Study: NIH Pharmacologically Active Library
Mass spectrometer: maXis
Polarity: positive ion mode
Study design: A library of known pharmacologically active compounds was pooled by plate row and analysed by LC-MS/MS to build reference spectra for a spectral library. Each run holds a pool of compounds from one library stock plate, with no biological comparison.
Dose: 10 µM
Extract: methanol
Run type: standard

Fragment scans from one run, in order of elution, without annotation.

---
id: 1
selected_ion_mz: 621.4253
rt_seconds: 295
masses: [621.420, 266.096, 273.168, 618.104, 237.068, 331.209, 198.122, 224.907, 243.094, 375.219, 125.058, 133.082, 313.192, 262.188, 600.575, 102.089, 394.877, 353.128]
heights: [100.0, 2.2, 2.1, 2.0, 1.8, 1.8, 1.8, 1.8, 1.8, 1.8, 1.7, 1.7, 1.7, 1.6, 1.6, 1.6, 1.6, 1.5]

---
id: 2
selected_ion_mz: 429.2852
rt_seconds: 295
masses: [429.282, 112.990, 148.088, 124.003, 387.231, 196.987, 240.834, 372.234, 158.199, 315.109, 319.099, 163.151, 123.081, 347.125, 361.022, 290.911, 291.114, 250.180]
heights: [100.0, 24.0, 19.6, 18.2, 18.2, 17.8, 17.8, 17.8, 16.9, 16.0, 16.0, 15.6, 15.1, 15.1, 15.1, 14.2, 13.3, 12.9]

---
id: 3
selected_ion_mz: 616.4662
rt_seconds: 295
masses: [117.092, 138.137, 533.275, 351.783, 438.788, 386.150, 454.909, 163.144, 366.892, 482.224, 308.914, 561.038, 336.247, 413.247, 418.874, 431.150, 498.544, 133.094]
heights: [100.0, 94.8, 91.4, 87.9, 86.2, 84.5, 75.9, 72.4, 72.4, 70.7, 62.1, 62.1, 60.4, 55.2, 55.2, 55.2, 55.2, 53.5]

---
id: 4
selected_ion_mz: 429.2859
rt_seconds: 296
masses: [429.280, 168.149, 313.024, 239.924, 146.995, 248.276, 388.247, 172.118, 121.065, 141.964, 125.098, 133.064, 205.111, 250.183, 314.152, 387.227, 253.728, 327.109]
heights: [100.0, 35.1, 31.6, 31.0, 28.7, 28.1, 27.6, 27.0, 24.7, 24.7, 24.1, 24.1, 23.0, 20.7, 20.7, 20.7, 20.1, 20.1]

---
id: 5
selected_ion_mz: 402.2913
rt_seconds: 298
masses: [286.201, 230.137, 100.114, 253.099, 163.006, 232.953, 288.212, 181.834, 384.209, 402.292, 174.074, 199.138, 239.083, 228.091, 178.080, 185.045, 250.183, 117.073]
heights: [100.0, 72.9, 34.3, 20.9, 19.9, 18.1, 15.6, 14.6, 14.6, 14.6, 14.3, 14.3, 14.3, 14.0, 13.7, 13.7, 13.7, 13.4]

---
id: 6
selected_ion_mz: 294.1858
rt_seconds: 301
masses: [261.147, 163.116, 105.071, 207.131, 220.109, 181.941, 131.090, 147.089, 134.990, 192.164, 219.133, 121.106, 219.104, 201.137, 206.176, 144.061, 177.104, 133.061]
heights: [100.0, 36.7, 34.5, 34.5, 34.5, 33.1, 31.7, 31.7, 30.9, 30.9, 30.9, 29.5, 29.5, 28.8, 28.8, 28.1, 27.3, 26.6]

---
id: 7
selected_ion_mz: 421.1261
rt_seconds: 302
masses: [130.066, 158.060, 232.099, 211.086, 132.085, 198.119, 194.908, 143.965, 129.058, 180.184, 186.076, 118.066, 194.056, 233.097, 167.038, 123.138, 223.137, 221.078]
heights: [100.0, 83.1, 57.4, 54.1, 50.7, 43.9, 39.2, 38.5, 37.8, 37.8, 37.8, 36.5, 35.8, 35.1, 34.4, 33.1, 33.1, 32.4]

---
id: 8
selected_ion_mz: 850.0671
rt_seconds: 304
masses: [808.003, 563.955, 515.546, 679.094, 602.879, 491.865, 809.070, 455.095, 319.138, 809.010, 348.967, 634.731, 655.970, 107.971, 456.808, 501.000, 808.096, 634.646]
heights: [100.0, 54.0, 33.5, 33.5, 31.2, 27.8, 27.8, 25.6, 25.0, 24.4, 23.9, 23.3, 23.3, 22.7, 22.7, 22.7, 21.6, 21.0]

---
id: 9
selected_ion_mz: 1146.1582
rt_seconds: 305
masses: [225.145, 943.978, 219.106, 945.000, 912.728, 683.718, 243.103, 609.612, 226.151, 928.283, 700.678, 1092.519, 184.963, 147.007, 107.965, 475.521, 686.416, 222.142]
heights: [100.0, 73.0, 23.0, 21.7, 21.3, 19.1, 18.7, 18.7, 18.3, 18.3, 17.4, 17.4, 17.0, 16.5, 16.1, 16.1, 16.1, 14.8]

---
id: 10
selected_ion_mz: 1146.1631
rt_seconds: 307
masses: [225.143, 943.983, 944.983, 247.110, 619.094, 226.159, 279.035, 379.274, 700.104, 158.971, 580.893, 51.944, 221.159, 228.163, 806.722, 173.146, 1015.093, 227.142]
heights: [100.0, 100.0, 65.5, 27.3, 25.8, 24.2, 23.2, 22.2, 22.2, 21.7, 21.7, 21.1, 21.1, 21.1, 21.1, 20.6, 20.6, 20.1]

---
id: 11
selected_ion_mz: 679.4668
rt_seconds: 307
masses: [679.460, 440.039, 277.146, 509.846, 336.116, 243.992, 650.228, 676.824, 322.904, 329.305, 441.100, 501.767, 363.765, 494.986, 285.216, 572.819, 602.933, 174.092]
heights: [100.0, 5.1, 3.7, 3.7, 3.6, 3.5, 3.4, 3.3, 3.3, 3.3, 3.3, 3.3, 3.2, 3.2, 3.1, 3.1, 3.1, 3.0]

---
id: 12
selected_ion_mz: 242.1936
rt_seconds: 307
masses: [171.103, 170.116, 172.105, 118.921, 160.977, 109.060, 128.070, 184.112, 165.071, 170.087, 187.094, 170.893, 185.120, 172.934, 110.016, 176.914]
heights: [100.0, 35.3, 30.9, 30.2, 24.5, 23.7, 23.0, 22.3, 21.6, 18.7, 18.0, 15.8, 15.8, 10.1, 9.4, 6.5]

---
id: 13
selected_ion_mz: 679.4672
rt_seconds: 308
masses: [679.461, 372.053, 140.982, 272.869, 673.075, 239.955, 306.046, 429.057, 300.104, 621.434, 330.686, 561.378, 607.467, 671.300, 305.148, 525.285, 558.938, 295.156]
heights: [100.0, 3.4, 3.4, 3.4, 3.3, 3.2, 3.2, 3.2, 3.1, 3.1, 3.0, 3.0, 3.0, 3.0, 2.9, 2.9, 2.9, 2.8]

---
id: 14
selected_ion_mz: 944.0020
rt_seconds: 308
masses: [477.872, 585.825, 265.953, 690.521, 437.221, 681.918, 236.171, 385.083, 414.284, 649.721, 380.186, 622.918, 305.141, 940.274, 675.034, 498.113, 663.034, 534.885]
heights: [100.0, 95.5, 88.7, 88.7, 84.1, 84.1, 77.3, 75.0, 75.0, 72.7, 68.2, 68.2, 63.7, 61.4, 56.8, 54.6, 54.6, 52.3]

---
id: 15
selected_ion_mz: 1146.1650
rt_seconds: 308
masses: [944.006, 228.166, 721.257, 740.048, 225.146, 133.986, 1044.491, 221.156, 715.214, 578.473, 437.180, 519.944, 993.711, 230.242, 945.658, 123.039, 943.786, 223.167]
heights: [100.0, 60.4, 54.9, 54.9, 51.7, 49.4, 48.3, 47.2, 46.1, 43.9, 42.8, 41.7, 41.7, 40.6, 40.6, 38.5, 38.5, 37.4]

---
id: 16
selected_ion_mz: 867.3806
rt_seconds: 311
masses: [453.167, 454.170, 455.166, 456.173, 436.269, 431.113, 451.256, 425.462, 452.340, 434.479, 603.124, 725.019, 231.839, 254.736, 127.132, 482.683, 643.905, 353.121]
heights: [100.0, 51.3, 12.8, 7.9, 7.5, 7.4, 6.5, 6.1, 6.0, 5.8, 5.6, 5.6, 5.5, 5.5, 5.4, 5.4, 5.4, 5.0]

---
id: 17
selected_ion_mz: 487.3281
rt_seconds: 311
masses: [487.323, 445.278, 429.297, 244.132, 197.965, 135.073, 197.881, 309.965, 163.144, 268.230, 448.037, 286.902, 392.946, 446.286, 339.987, 390.248, 448.269, 304.929]
heights: [100.0, 32.5, 31.3, 29.4, 28.2, 26.4, 26.4, 26.4, 25.8, 25.1, 23.9, 22.7, 22.1, 22.1, 21.5, 20.3, 20.3, 19.6]

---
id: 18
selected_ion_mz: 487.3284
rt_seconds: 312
masses: [487.323, 485.481, 445.264, 202.163, 244.844, 172.936, 253.959, 284.869, 311.677, 333.152, 99.026, 107.088, 188.029, 124.983, 354.094, 251.175, 327.250, 161.005]
heights: [100.0, 22.6, 21.9, 20.4, 19.3, 18.6, 18.6, 18.2, 18.2, 16.8, 16.4, 16.4, 16.4, 15.7, 15.7, 15.3, 15.0, 14.6]

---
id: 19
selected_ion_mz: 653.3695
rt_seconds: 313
masses: [437.194, 438.199, 540.784, 239.172, 258.326, 63.009, 435.953, 438.163, 413.199, 303.086, 440.194, 344.919, 637.356, 353.054, 439.188, 230.039, 237.943, 653.368]
heights: [100.0, 73.5, 29.5, 28.0, 28.0, 23.0, 23.0, 23.0, 22.5, 22.0, 21.5, 20.5, 20.5, 19.5, 19.5, 19.0, 18.0, 17.5]

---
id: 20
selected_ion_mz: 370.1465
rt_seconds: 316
masses: [370.141, 194.062, 202.018, 313.168, 324.049, 223.122, 177.017, 245.854, 128.914, 365.909, 153.928, 233.147, 305.906, 59.075, 245.121, 323.219, 95.087, 123.120]
heights: [100.0, 9.9, 9.0, 8.7, 8.5, 8.4, 8.2, 8.2, 7.7, 7.7, 7.4, 7.2, 7.0, 6.9, 6.9, 6.9, 6.7, 6.7]

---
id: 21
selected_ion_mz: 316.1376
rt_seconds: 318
masses: [91.055, 224.065, 243.032, 91.097, 92.061, 273.099, 191.090, 115.053, 283.093, 168.084, 277.123, 260.049, 182.092, 282.041, 300.072, 237.062, 314.166, 210.094]
heights: [100.0, 52.5, 26.5, 25.1, 22.8, 22.8, 21.4, 20.5, 20.5, 19.5, 19.1, 18.6, 17.7, 17.7, 17.7, 17.2, 17.2, 16.7]

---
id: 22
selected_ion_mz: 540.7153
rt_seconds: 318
masses: [367.133, 386.105, 368.135, 344.093, 390.096, 362.105, 404.118, 326.085, 91.053, 224.067, 360.089, 356.094, 354.077, 372.085, 302.982, 363.099, 77.924, 339.968]
heights: [100.0, 11.2, 10.6, 9.9, 8.2, 7.0, 6.3, 5.8, 4.9, 4.5, 4.3, 4.2, 4.1, 4.1, 4.0, 3.7, 3.6, 3.6]

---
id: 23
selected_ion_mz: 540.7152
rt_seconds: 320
masses: [367.133, 404.119, 395.477, 91.061, 252.028, 344.110, 436.651, 363.116, 386.467, 304.019, 363.086, 224.068, 368.136, 372.099, 452.251, 306.052, 74.064, 437.225]
heights: [100.0, 12.8, 9.5, 8.6, 8.0, 8.0, 8.0, 7.7, 7.5, 7.4, 7.4, 7.2, 7.2, 7.2, 7.2, 7.1, 6.9, 6.9]

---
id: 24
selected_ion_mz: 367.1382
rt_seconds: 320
masses: [344.087, 326.079, 91.058, 210.097, 92.062, 357.092, 206.149, 221.015, 274.957, 285.051, 266.274, 311.157, 327.059, 150.020, 301.104, 309.030, 316.134, 324.053]
heights: [100.0, 89.4, 88.0, 73.3, 72.0, 70.7, 66.7, 66.7, 65.3, 65.3, 64.0, 64.0, 64.0, 61.3, 60.0, 60.0, 60.0, 60.0]

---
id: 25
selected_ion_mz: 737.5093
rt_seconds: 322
masses: [737.503, 450.682, 199.115, 290.032, 438.197, 244.156, 437.195, 574.712, 493.394, 392.899, 348.242, 733.301, 293.210, 409.401, 702.729, 298.936, 455.796, 226.956]
heights: [100.0, 6.2, 6.0, 5.6, 5.6, 5.4, 5.4, 5.4, 5.3, 5.2, 5.0, 4.9, 4.8, 4.8, 4.8, 4.6, 4.6, 4.5]

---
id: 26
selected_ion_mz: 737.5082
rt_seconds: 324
masses: [737.502, 437.188, 604.616, 565.110, 245.069, 567.245, 520.775, 656.312, 649.427, 589.743, 625.140, 468.426, 438.229, 733.307, 607.148, 679.411, 689.815, 274.957]
heights: [100.0, 34.8, 26.2, 25.1, 24.6, 24.1, 23.5, 23.5, 21.4, 20.8, 20.8, 20.3, 19.3, 19.3, 18.2, 18.2, 18.2, 17.7]

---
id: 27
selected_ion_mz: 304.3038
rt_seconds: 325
masses: [212.236, 213.246, 92.061, 119.071, 143.946, 260.882, 124.972, 89.044, 284.101, 215.174, 148.114, 302.197, 160.102, 228.181, 204.174, 211.137, 91.057, 151.079]
heights: [100.0, 41.9, 39.8, 35.5, 32.8, 30.6, 30.1, 29.0, 29.0, 28.5, 26.3, 26.3, 25.8, 25.8, 25.3, 25.3, 24.7, 24.7]

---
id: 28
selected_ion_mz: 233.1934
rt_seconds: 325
masses: [217.160, 233.191, 189.131, 202.136, 133.103, 187.113, 119.086, 170.116, 128.065, 198.958, 106.952, 107.051, 223.994, 121.095, 104.851, 130.933, 133.066, 192.093]
heights: [100.0, 56.2, 53.4, 51.5, 48.1, 40.9, 38.9, 29.3, 26.0, 26.0, 25.5, 25.5, 24.5, 23.6, 22.1, 22.1, 22.1, 22.1]

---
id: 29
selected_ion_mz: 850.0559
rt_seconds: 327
masses: [437.195, 438.204, 808.992, 440.921, 146.094, 558.924, 321.176, 337.935, 769.348, 543.948, 700.878, 478.891, 237.105, 435.488, 807.997, 438.254, 132.060, 257.936]
heights: [100.0, 76.9, 41.5, 33.8, 27.7, 26.1, 25.6, 25.6, 24.1, 23.1, 23.1, 22.6, 22.0, 21.0, 21.0, 20.5, 19.5, 19.5]

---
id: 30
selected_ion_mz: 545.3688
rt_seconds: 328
masses: [545.369, 503.308, 293.046, 356.089, 238.951, 447.717, 107.088, 525.034, 432.469, 453.941, 213.132, 350.962, 387.089, 279.187, 319.178, 389.242, 328.140, 415.139]
heights: [100.0, 23.8, 19.0, 17.9, 17.6, 16.2, 15.9, 15.5, 15.2, 15.2, 14.8, 14.8, 14.8, 14.5, 14.1, 14.1, 13.8, 13.8]
